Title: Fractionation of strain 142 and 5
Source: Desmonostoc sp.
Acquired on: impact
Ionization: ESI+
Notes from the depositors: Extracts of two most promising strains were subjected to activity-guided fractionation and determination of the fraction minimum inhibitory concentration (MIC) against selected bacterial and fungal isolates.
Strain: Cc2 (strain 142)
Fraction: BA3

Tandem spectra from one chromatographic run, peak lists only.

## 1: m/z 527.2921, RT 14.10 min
527.292 100
525.276 3
352.261 4
351.259 11
334.161 2
260.215 2
259.210 5

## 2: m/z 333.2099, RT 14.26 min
333.211 100
331.209 25
247.133 3

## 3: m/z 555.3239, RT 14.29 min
555.323 100
553.307 11
509.275 1

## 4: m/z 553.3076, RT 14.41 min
553.308 100
391.252 1

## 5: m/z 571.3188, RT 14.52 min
571.318 43
569.298 2
555.316 1
554.312 10
553.307 22
485.236 3
484.232 25
483.229 100
472.229 2
471.226 9
457.211 2
456.243 2
455.232 6
453.218 3
443.197 3
442.225 9
441.220 3
387.174 1
349.168 1
331.107 4
201.044 2
185.047 2

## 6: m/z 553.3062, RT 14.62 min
553.307 100
551.382 1
509.277 3

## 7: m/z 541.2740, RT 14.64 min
541.271 100
366.246 5
365.237 20
349.250 4
275.206 4
117.092 5

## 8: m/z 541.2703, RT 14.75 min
541.272 100
366.249 5
365.237 17
117.094 8

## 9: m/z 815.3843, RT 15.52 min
815.389 38
788.399 10
787.393 23
705.362 6
704.355 7
669.315 6
668.317 17
571.260 6
558.286 5
557.282 12
553.252 10
521.252 7
424.192 16
410.216 23
406.181 13
374.176 21
264.149 13
263.143 100
259.114 7
245.134 5
217.136 6
120.084 6

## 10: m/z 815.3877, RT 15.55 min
815.388 41
788.393 11
787.396 21
704.355 6
669.322 6
668.316 19
571.276 9
558.287 6
557.285 9
553.249 13
521.244 7
424.195 16
410.215 29
406.184 19
392.202 6
375.184 7
374.176 28
264.148 14
263.144 100
259.114 8
217.138 6
120.083 8

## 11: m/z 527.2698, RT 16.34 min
527.271 100
101.062 4

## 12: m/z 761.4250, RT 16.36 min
547.230 27
546.235 17
545.233 70
543.234 26
519.274 9
518.775 23
518.274 47
517.775 69
517.272 100
516.779 10
516.275 15
515.772 10
471.301 16
437.244 10
436.748 10
436.245 21
381.182 13
327.260 10
309.248 15
236.213 16
235.210 60
217.200 28
